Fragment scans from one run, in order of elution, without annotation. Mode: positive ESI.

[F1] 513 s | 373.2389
60.0802 20
62.9282 41
67.0536 50
69.0694 42
70.0647 29
71.0485 20
71.0847 66
73.0272 23
73.0460 34
77.0380 30
79.0531 26
81.0690 35
85.1002 26
87.0435 22
89.0590 100
91.0528 24
95.0846 45
109.0997 30
133.0851 22
149.0224 20
283.2614 33
311.2929 27

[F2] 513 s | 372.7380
62.9282 37
67.0533 43
69.0690 33
70.0644 30
71.0847 54
73.0269 19
73.0461 37
77.0375 21
79.0530 18
81.0690 39
83.0847 24
85.1002 22
87.0430 29
89.0587 100
91.0532 21
93.0690 19
95.0844 36
97.1006 21
109.0998 23
149.0223 27
283.2619 30
311.2919 27

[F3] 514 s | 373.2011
62.9219 46
67.0467 45
69.0621 45
70.0576 32
71.0416 27
71.0779 55
73.0207 23
73.0387 36
77.0306 24
81.0608 40
83.0765 28
85.0915 30
87.0344 31
89.0499 100
91.0439 26
95.0752 35
97.0906 23
109.0894 26
133.0718 27
149.0075 33
283.2337 30
311.2606 32

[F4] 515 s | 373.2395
60.0801 26
62.9284 39
67.0534 32
69.0691 33
70.0642 24
71.0488 20
71.0847 52
73.0459 38
77.0377 23
79.0532 18
81.0690 26
83.0847 23
85.1002 20
87.0431 26
89.0589 100
91.0538 22
95.0840 31
109.1002 23
133.0854 19
149.0223 30
283.2619 32
311.2929 21

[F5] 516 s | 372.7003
60.0743 74
62.9221 46
67.0468 37
69.0620 35
70.0576 24
71.0416 26
71.0778 60
73.0204 21
73.0387 38
81.0608 39
83.0766 25
85.0918 23
87.0348 28
89.0500 100
91.0443 22
93.0595 27
95.0754 42
109.0893 24
133.0720 26
149.0068 30
283.2331 38
311.2623 27

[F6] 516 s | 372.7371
60.0802 82
62.9281 42
67.0534 38
69.0694 30
70.0650 23
71.0482 21
71.0848 63
73.0457 50
77.0379 28
81.0691 33
83.0842 28
85.1006 22
87.0434 24
89.0590 100
91.0532 19
95.0844 37
109.1000 22
133.0854 24
149.0218 25
281.0497 20
283.2615 31
311.2926 23

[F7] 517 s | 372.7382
60.0801 100
62.9283 35
64.9263 18
67.0535 31
69.0692 30
70.0643 18
71.0486 20
71.0849 47
73.0457 44
77.0376 18
79.0535 22
81.0686 29
83.0850 16
85.1004 22
87.0430 22
89.0590 90
91.0534 17
95.0848 31
109.0996 21
133.0849 16
283.2616 23
311.2924 17

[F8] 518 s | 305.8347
60.0802 100
62.9282 32
64.9263 15
67.0534 22
69.0689 28
70.0644 18
71.0483 14
71.0848 38
73.0460 36
77.0380 20
81.0690 21
83.0854 15
85.1003 16
87.0434 20
89.0588 61
91.0529 18
95.0846 27
109.1000 14
133.0846 18
207.0305 19
281.0487 15
283.2617 23

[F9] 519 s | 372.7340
60.0802 100
62.9282 38
64.9264 20
67.0535 34
69.0690 27
70.0645 20
71.0849 56
73.0278 22
73.0460 41
79.0533 17
81.0688 23
83.0843 17
85.1004 24
87.0437 20
89.0590 89
91.0535 19
95.0845 26
109.1004 18
133.0847 19
207.0305 21
283.2617 23
311.2919 20

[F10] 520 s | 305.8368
60.0802 100
62.9283 35
64.9258 23
67.0532 24
69.0693 28
70.0646 29
71.0488 18
71.0852 44
73.0277 19
73.0457 43
77.0378 18
81.0691 30
83.0844 24
85.1003 18
87.0431 19
89.0592 91
91.0531 20
95.0846 30
133.0840 20
207.0305 21
281.0492 20
283.2617 17

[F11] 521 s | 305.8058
60.0742 87
62.9225 55
64.9206 28
67.0466 47
69.0623 28
70.0582 21
71.0414 22
71.0778 41
73.0391 54
77.0306 32
81.0611 40
83.0764 22
85.0916 29
87.0351 24
89.0504 100
91.0449 26
95.0752 32
133.0720 32
207.0109 26
249.0419 24
281.0228 21
283.2343 20

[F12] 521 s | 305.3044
60.0741 70
62.9221 58
64.9194 23
67.0470 29
69.0622 37
70.0575 27
71.0412 23
71.0784 42
73.0203 24
73.0389 48
77.0296 30
81.0611 25
85.0921 23
87.0345 25
89.0501 100
91.0446 23
95.0752 34
133.0715 26
207.0105 36
249.0417 20
281.0217 22
283.2335 21

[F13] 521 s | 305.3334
60.0802 74
62.9281 54
64.9268 28
67.0531 32
69.0687 30
70.0649 26
71.0482 25
71.0851 44
73.0459 48
77.0377 37
79.0534 28
81.0687 32
83.0850 20
85.0999 22
89.0590 100
91.0529 25
93.0689 21
95.0847 26
109.0998 22
133.0855 23
207.0308 35
249.0661 23

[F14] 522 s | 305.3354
60.0804 70
62.9284 59
64.9266 26
67.0534 36
69.0691 29
70.0644 28
71.0486 26
71.0845 37
73.0278 23
73.0462 49
77.0376 30
79.0532 20
81.0691 27
83.0848 22
85.1002 21
87.0432 31
89.0588 100
91.0533 21
95.0847 25
133.0851 21
207.0305 33
249.0658 23

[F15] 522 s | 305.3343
60.0802 59
62.9285 59
64.9265 22
67.0534 35
69.0690 35
70.0643 33
71.0481 22
71.0846 50
73.0268 22
73.0458 53
77.0378 26
79.0533 24
81.0688 36
83.0849 23
85.1001 27
87.0434 23
89.0590 100
91.0531 21
95.0849 30
109.0995 20
133.0851 26
207.0307 34

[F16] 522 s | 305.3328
60.0804 61
62.9286 60
64.9267 23
67.0532 20
69.0689 28
70.0643 31
71.0483 16
71.0850 41
73.0271 16
73.0460 50
77.0375 29
81.0698 27
87.0434 19
88.0750 16
89.0590 100
91.0533 22
95.0844 30
133.0857 20
207.0309 33
249.0660 20
281.0481 16
283.2621 17

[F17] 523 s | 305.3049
60.0745 35
62.9221 63
64.9197 24
67.0468 27
69.0624 23
70.0577 30
71.0417 23
71.0779 32
73.0204 19
73.0385 44
77.0302 34
79.0458 22
81.0608 26
87.0342 19
88.0658 18
89.0499 100
91.0441 19
95.0749 22
109.0889 18
207.0100 32
281.0209 18
283.2333 19

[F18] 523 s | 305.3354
60.0805 35
62.9283 62
64.9265 24
67.0536 40
69.0690 21
70.0648 31
71.0850 44
73.0275 25
73.0458 41
77.0380 30
79.0531 20
81.0693 29
85.0999 17
87.0437 21
89.0592 100
91.0531 21
93.0685 18
95.0843 29
133.0847 18
207.0313 31
281.0482 19
283.2613 19

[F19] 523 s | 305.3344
60.0801 39
62.9285 70
64.9258 23
67.0534 27
69.0694 28
70.0647 36
71.0487 21
71.0847 42
73.0273 23
73.0461 47
77.0377 40
79.0534 21
81.0689 38
83.0847 21
87.0430 30
89.0589 100
91.0529 20
95.0848 30
107.0840 17
133.0849 24
207.0300 42
283.2612 21

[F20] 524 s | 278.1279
60.0740 37
62.9223 65
64.9203 26
67.0471 28
69.0622 34
70.0576 24
71.0411 17
71.0779 31
73.0212 21
73.0384 51
77.0303 40
79.0456 19
81.0612 29
83.0766 17
85.0921 18
87.0346 29
89.0505 100
91.0452 25
95.0756 24
109.0893 19
133.0721 25
207.0108 37

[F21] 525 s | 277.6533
60.0802 26
62.9280 71
64.9265 27
67.0534 30
69.0693 26
70.0647 23
71.0479 22
71.0848 38
73.0277 22
73.0461 52
77.0374 27
79.0531 22
80.0497 15
81.0687 16
87.0430 25
89.0588 100
90.9758 20
91.0540 16
95.0847 20
105.0682 14
133.0848 25
207.0313 48

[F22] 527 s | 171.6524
60.0801 15
62.9284 100
64.9265 32
67.0535 28
69.0691 20
70.0644 27
71.0849 29
73.0277 21
73.0463 39
77.0378 34
79.0538 20
81.0689 21
83.0849 15
84.9589 31
87.0435 18
89.0591 79
90.9757 13
91.0527 19
93.0688 16
95.0848 19
133.0839 14
140.9164 19

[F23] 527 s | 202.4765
60.0799 16
62.9281 100
64.9265 29
67.0531 22
69.0691 18
70.0643 26
71.0484 14
71.0849 21
73.0278 17
73.0462 36
77.0377 29
79.0538 22
81.0685 17
84.9588 27
87.0430 24
89.0589 68
90.9754 11
91.0528 15
95.0839 15
105.0681 11
133.0857 17
140.9155 14

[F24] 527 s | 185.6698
60.0797 12
62.9285 100
64.9263 42
65.0381 18
67.0530 20
69.0688 19
70.0643 16
71.0489 14
71.0852 27
73.0272 12
73.0456 36
77.0378 17
79.0536 15
81.0693 21
84.9588 29
87.0432 22
89.0588 60
90.9758 12
91.0535 14
95.0844 13
133.0861 21
140.9164 12

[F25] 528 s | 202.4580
60.0804 10
62.9283 100
64.9265 41
67.0538 18
69.0687 15
70.0647 21
71.0487 12
71.0850 23
73.0280 13
73.0457 24
77.0378 20
79.0533 13
80.0498 9
81.0687 13
83.0840 8
84.9587 21
87.0429 14
89.0587 49
91.0534 15
109.0996 8
133.0846 16
140.9167 18

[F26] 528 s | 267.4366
62.9282 100
64.9263 51
67.0536 19
69.0683 14
70.0646 13
71.0493 12
71.0844 16
73.0278 21
73.0463 24
73.0630 12
77.0382 21
79.0526 12
81.0686 15
84.9588 44
87.0429 20
89.0585 59
91.0536 14
95.0842 19
133.0869 14
140.9164 17
207.0315 32
214.9168 33

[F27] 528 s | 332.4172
62.9282 100
64.9263 40
67.0540 14
69.0694 17
70.0641 12
71.0849 15
73.0275 18
73.0458 18
77.0379 18
79.0528 11
80.0532 9
81.0691 15
84.9585 34
87.0437 17
89.0586 52
91.0536 15
95.0843 9
133.0851 10
140.9161 14
207.0302 24
214.9158 30
281.0497 8

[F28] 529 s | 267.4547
62.9284 100
64.9260 50
67.0538 13
69.0692 14
70.0640 12
71.0495 9
71.0848 10
73.0276 13
73.0456 15
77.0381 18
79.0537 13
81.0691 8
84.9587 29
87.0438 11
89.0588 35
94.0632 9
95.0844 8
96.9270 10
133.0848 12
140.9163 15
207.0310 23
214.9161 26

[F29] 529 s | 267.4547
62.9284 100
64.9261 50
67.0530 14
69.0694 17
70.0637 11
71.0846 10
73.0275 13
73.0459 22
77.0380 20
79.0527 8
81.0694 8
84.9589 35
87.0432 12
89.0590 41
90.9764 10
91.0537 8
93.0691 8
95.0841 9
133.0840 12
140.9156 16
207.0308 20
214.9167 33

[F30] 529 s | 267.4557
60.0805 8
62.9284 100
64.9262 53
67.0534 15
69.0690 16
70.0646 9
71.0851 12
73.0276 12
73.0464 18
77.0374 14
79.0532 12
81.0685 8
84.9592 30
87.0433 14
89.0592 45
90.9746 8
91.0540 9
95.0847 10
133.0847 13
140.9163 18
207.0302 24
214.9163 33

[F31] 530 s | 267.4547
62.9283 100
64.9263 41
67.0539 9
69.0692 15
70.0647 6
71.0846 9
73.0275 12
73.0458 12
77.0376 12
79.0536 6
80.0513 7
81.0697 7
84.9592 31
87.0425 13
89.0587 36
91.0536 9
95.0831 6
133.0849 10
140.9158 14
170.9270 7
207.0312 22
214.9156 21

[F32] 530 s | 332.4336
62.9284 100
64.9263 36
65.0382 6
67.0535 7
69.0693 10
70.0650 8
71.0479 6
71.0852 8
73.0279 10
73.0458 11
77.0385 13
81.0693 6
83.0848 7
84.9590 25
87.0437 12
89.0588 35
91.0534 8
133.0841 7
140.9166 15
207.0309 20
214.9166 26
281.0504 8

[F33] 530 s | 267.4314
62.9227 100
64.9207 38
67.0474 9
69.0632 12
70.0588 8
71.0784 7
72.9295 6
73.0209 11
73.0396 13
77.0308 11
79.0458 6
80.0441 5
81.0624 8
84.9514 26
87.0357 8
89.0509 29
91.0453 8
95.0761 8
133.0734 11
140.9033 15
207.0116 17
214.8967 21

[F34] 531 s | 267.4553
62.9284 100
64.9267 42
67.0537 6
69.0692 10
70.0638 9
71.0848 10
73.0284 7
73.0458 13
77.0379 14
79.0537 7
83.0841 7
84.9586 27
87.0435 10
89.0591 31
91.0533 9
93.0684 6
95.0843 7
96.9270 7
133.0840 7
140.9155 11
207.0301 14
214.9164 24

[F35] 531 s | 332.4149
62.9285 100
64.9268 39
65.0386 6
67.0536 7
69.0696 10
70.0648 7
71.0846 5
72.9363 6
73.0266 10
73.0459 13
77.0381 10
79.0539 7
81.0687 7
84.9588 27
87.0439 12
89.0587 25
96.9273 5
133.0856 6
140.9158 12
170.9263 5
207.0306 13
214.9163 19

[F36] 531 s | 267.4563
62.9283 100
64.9268 34
67.0527 6
69.0688 15
70.0643 9
71.0847 7
72.9364 8
73.0276 8
73.0461 12
77.0379 11
79.0533 8
81.0685 7
83.0852 9
84.9588 32
87.0432 12
89.0590 31
91.0539 9
96.9261 6
133.0847 9
140.9150 10
207.0308 14
214.9161 16

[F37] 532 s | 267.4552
62.9283 100
64.9263 52
67.0533 8
69.0692 13
70.0653 6
71.0482 6
71.0849 7
72.9360 13
73.0274 9
73.0460 15
77.0380 10
79.0530 6
81.0687 8
84.9591 31
87.0434 7
89.0592 29
91.0535 10
95.0847 9
133.0840 9
140.9164 14
207.0310 16
214.9160 24

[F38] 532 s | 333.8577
62.9284 100
64.9264 40
67.0539 7
69.0689 12
70.0634 6
71.0843 7
72.9363 6
73.0278 6
73.0458 13
77.0380 12
79.0536 7
80.0504 6
81.0689 7
84.9587 26
87.0426 6
89.0589 33
91.0529 6
133.0846 8
140.9153 8
207.0309 12
214.9169 16
281.0484 6

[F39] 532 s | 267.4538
62.9283 100
64.9267 46
67.0534 10
69.0697 10
70.0650 11
71.0480 5
71.0844 6
72.9358 7
73.0279 6
73.0457 11
77.0379 10
81.0684 7
83.0845 7
84.9593 19
87.0430 9
89.0593 22
91.0536 9
96.9259 7
133.0850 9
140.9153 9
207.0306 13
214.9157 16

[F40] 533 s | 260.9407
62.9283 100
64.9265 45
65.0378 6
67.0537 10
69.0690 11
70.0655 8
71.0851 9
71.9287 6
72.9369 6
73.0267 7
73.0457 9
77.0373 11
81.0688 8
83.0850 7
84.9590 25
87.0432 10
89.0588 27
91.0534 6
95.0847 6
140.9149 7
207.0307 9
214.9155 18

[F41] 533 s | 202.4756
62.9284 100
64.9266 40
65.0375 4
67.0532 5
69.0692 10
70.0651 6
71.0844 7
71.9279 4
72.9362 9
73.0282 11
73.0459 11
77.0381 12
79.0543 6
81.0687 8
84.9587 24
87.0436 9
89.0592 35
91.0538 9
93.0694 4
95.0842 5
133.0837 9
140.9160 10

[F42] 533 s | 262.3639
62.9284 100
64.9269 33
65.0380 6
67.0533 8
69.0692 12
70.0648 7
72.9365 11
73.0279 9
73.0459 8
73.0643 5
77.0375 10
79.0539 6
81.0686 7
83.0839 9
84.9585 21
87.0433 10
89.0591 27
95.0844 5
133.0853 9
140.9159 8
207.0315 11
214.9164 11

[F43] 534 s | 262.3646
62.9284 100
64.9262 40
67.0531 7
69.0693 14
70.0641 6
71.0490 7
72.9360 11
73.0273 6
73.0458 10
73.0638 5
77.0379 10
79.0541 7
84.9587 21
87.0431 7
89.0587 32
91.0538 11
95.0844 7
121.0995 6
133.0849 6
140.9159 6
207.0307 11
214.9152 12

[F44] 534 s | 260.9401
62.9285 100
64.9264 36
67.0533 7
69.0691 8
70.0640 7
71.0482 4
71.0848 8
72.9365 8
73.0274 8
73.0458 8
77.0384 6
79.0526 6
81.0686 7
84.9591 21
87.0437 7
89.0589 22
91.0532 9
95.0842 5
133.0857 6
140.9161 6
207.0311 10
214.9164 9

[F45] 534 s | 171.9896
62.9285 100
64.9263 43
65.0378 4
67.0529 8
69.0691 8
70.0646 8
71.0845 4
72.9357 10
73.0276 8
73.0456 9
77.0372 13
79.0530 11
80.0520 7
81.0702 5
82.0651 4
84.9587 20
87.0424 5
89.0585 26
91.0532 5
95.0845 6
133.0843 7
140.9162 5

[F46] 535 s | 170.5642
62.9284 100
64.9263 48
65.0387 4
67.0537 9
69.0697 9
70.0647 9
71.0472 4
71.0850 5
72.9363 9
73.0282 9
73.0456 8
77.0374 14
79.0539 10
80.0520 5
81.0696 6
83.0847 7
84.9584 17
87.0438 13
89.0591 21
91.0534 8
93.0680 5
133.0841 8

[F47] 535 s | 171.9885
62.9285 100
64.9264 34
67.0530 8
69.0685 7
70.0633 4
71.0485 5
71.0832 4
72.9359 7
73.0278 8
73.0457 4
77.0382 15
79.0535 5
80.0511 4
81.0686 7
84.9589 14
87.0426 9
89.0586 19
91.0522 8
93.0685 5
95.0840 5
133.0845 4
140.9158 5

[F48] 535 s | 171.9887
62.9284 100
64.9265 37
65.0374 5
67.0535 8
69.0691 8
70.0643 4
71.0483 4
71.0848 5
71.9282 5
72.9363 10
73.0280 6
73.0460 7
77.0380 12
79.0537 6
80.0505 6
81.0690 4
83.0848 4
84.9587 18
87.0435 5
89.0590 22
91.0532 9
133.0843 6

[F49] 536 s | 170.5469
62.9283 100
64.9262 44
65.0379 7
67.0532 8
69.0688 12
70.0644 7
71.0844 5
72.9361 12
73.0270 6
73.0461 10
77.0379 11
79.0521 6
81.0693 7
83.0842 5
84.9588 20
87.0435 8
89.0588 20
91.0535 8
95.0845 6
105.0694 7
133.0857 6
140.9154 6

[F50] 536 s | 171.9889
62.9283 100
64.9265 39
65.0376 6
67.0533 10
69.0693 10
70.0658 5
71.0483 9
71.0844 6
71.9293 5
72.9364 6
73.0268 6
73.0452 6
77.0372 11
79.0521 5
81.0683 5
83.0844 6
84.9593 13
87.0433 9
89.0587 19
112.8988 4
133.0842 8
140.9155 7

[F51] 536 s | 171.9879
62.9284 100
64.9262 42
65.0378 5
67.0535 9
69.0692 10
71.0483 5
71.0860 8
72.9358 10
73.0276 6
73.0460 8
73.0640 4
77.0379 12
79.0525 7
81.0696 6
83.0847 4
84.9587 14
87.0433 10
89.0588 23
91.0519 5
123.0797 4
133.0834 5
140.9163 5

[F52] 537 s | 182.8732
62.9284 100
64.9264 50
65.0376 4
67.0537 6
69.0691 9
70.0643 7
71.9285 4
72.9364 13
73.0279 5
73.0459 7
77.0384 11
79.0532 6
81.0696 6
83.0849 6
84.9588 19
87.0431 6
89.0587 14
91.0530 6
112.8989 4
133.0861 6
156.8876 5
172.8607 4

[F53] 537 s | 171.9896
62.9283 100
64.9267 41
65.0379 8
67.0540 8
69.0683 10
70.0641 5
71.0485 6
71.0842 3
71.9288 4
72.9361 11
73.0279 6
73.0465 11
77.0382 11
79.0536 11
81.0686 5
84.9588 12
87.0428 6
89.0588 18
91.0531 5
127.0526 4
133.0837 4
156.8878 4

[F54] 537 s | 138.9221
62.9283 100
63.0228 4
64.9266 37
65.0379 7
67.0533 6
69.0692 5
70.0659 4
71.0476 5
72.9360 7
73.0467 5
77.0382 10
79.0541 9
81.0697 5
83.0844 3
84.9587 13
87.0429 8
89.0589 14
91.0536 4
93.0678 4
95.0843 6
120.0790 3
133.0845 5

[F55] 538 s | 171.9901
62.9284 100
64.9265 46
67.0540 11
69.0685 10
70.0636 7
71.0482 4
71.0849 6
71.9293 5
72.9365 7
73.0269 4
73.0466 6
77.0383 15
79.0541 5
80.0490 4
81.0685 5
84.9583 10
87.0431 7
89.0592 18
91.0535 6
93.0679 4
107.0485 4
133.0847 6

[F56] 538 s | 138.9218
62.9284 100
64.9265 40
65.0373 8
67.0532 9
69.0685 11
70.0640 9
71.0836 4
71.9292 5
72.9365 12
73.0275 7
73.0458 8
77.0379 13
78.0414 4
79.0536 7
81.0691 4
83.0845 5
84.9587 15
87.0437 5
89.0591 19
90.9749 5
91.0529 9
97.0644 4

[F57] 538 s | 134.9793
62.9283 100
64.9265 44
65.0376 4
67.0529 7
69.0697 7
70.0645 5
71.0847 4
71.9280 6
72.9361 8
73.0277 7
73.0471 8
77.0385 12
79.0536 5
80.0503 9
81.0690 8
84.0813 4
84.9584 14
87.0435 7
89.0587 16
93.0689 4
107.0837 4
133.0836 5

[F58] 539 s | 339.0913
62.9283 100
64.9261 36
65.0380 4
67.0530 9
69.0321 3
69.0692 7
70.0639 7
71.0484 6
71.0846 4
72.9371 7
73.0461 6
77.0375 8
79.0532 6
80.0507 4
81.0692 3
84.9589 13
89.0583 12
91.0526 9
156.8874 4
207.0299 7
214.9159 4
281.0490 3

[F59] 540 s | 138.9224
62.9284 100
64.9262 43
65.0374 7
67.0530 5
69.0695 8
70.0647 7
71.0490 5
72.9358 8
73.0275 5
73.0457 5
77.0379 14
79.0537 4
80.0512 3
81.0687 7
84.9584 11
87.0430 4
89.0592 13
90.9755 7
91.0541 6
93.0687 5

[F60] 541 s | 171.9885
62.9283 100
64.9264 39
65.0383 5
67.0534 7
67.9344 3
69.0694 5
70.0640 5
71.0483 4
72.9356 5
73.0277 6
73.0453 4
77.0380 12
79.0537 5
84.9592 9
87.0433 4
89.0584 12
90.9755 5
91.0531 10
93.0688 4
94.0641 4
106.0647 3

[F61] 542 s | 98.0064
62.9283 100
64.9264 45
65.0376 5
67.0536 8
69.0697 7
71.0480 4
71.9292 6
72.9361 8
73.0461 5
77.0381 18
79.0530 6
81.0690 5
83.0846 7
84.9588 11
89.0583 10
90.9758 5
91.0532 5
94.0630 4
95.0838 4

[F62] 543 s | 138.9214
62.9281 100
64.9266 43
65.0383 4
67.0532 6
69.0683 7
70.0638 4
71.0489 4
71.0842 4
72.9360 8
73.0276 5
77.0376 12
79.0534 7
81.0684 4
84.9591 8
89.0591 8
90.9754 5
91.0538 6
93.0684 4

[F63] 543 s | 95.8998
62.9285 100
64.9265 37
65.0382 4
67.0527 5
68.0483 3
70.0657 5
72.9367 8
77.0380 12
79.0539 7
84.9583 7
89.0589 8
90.9759 7
91.0532 7
93.0684 4

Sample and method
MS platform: 6540 Q-TOF LC/MS
Preparation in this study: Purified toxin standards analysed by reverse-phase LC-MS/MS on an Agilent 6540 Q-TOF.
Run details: material: maitotoxin-3; run type: standard
Data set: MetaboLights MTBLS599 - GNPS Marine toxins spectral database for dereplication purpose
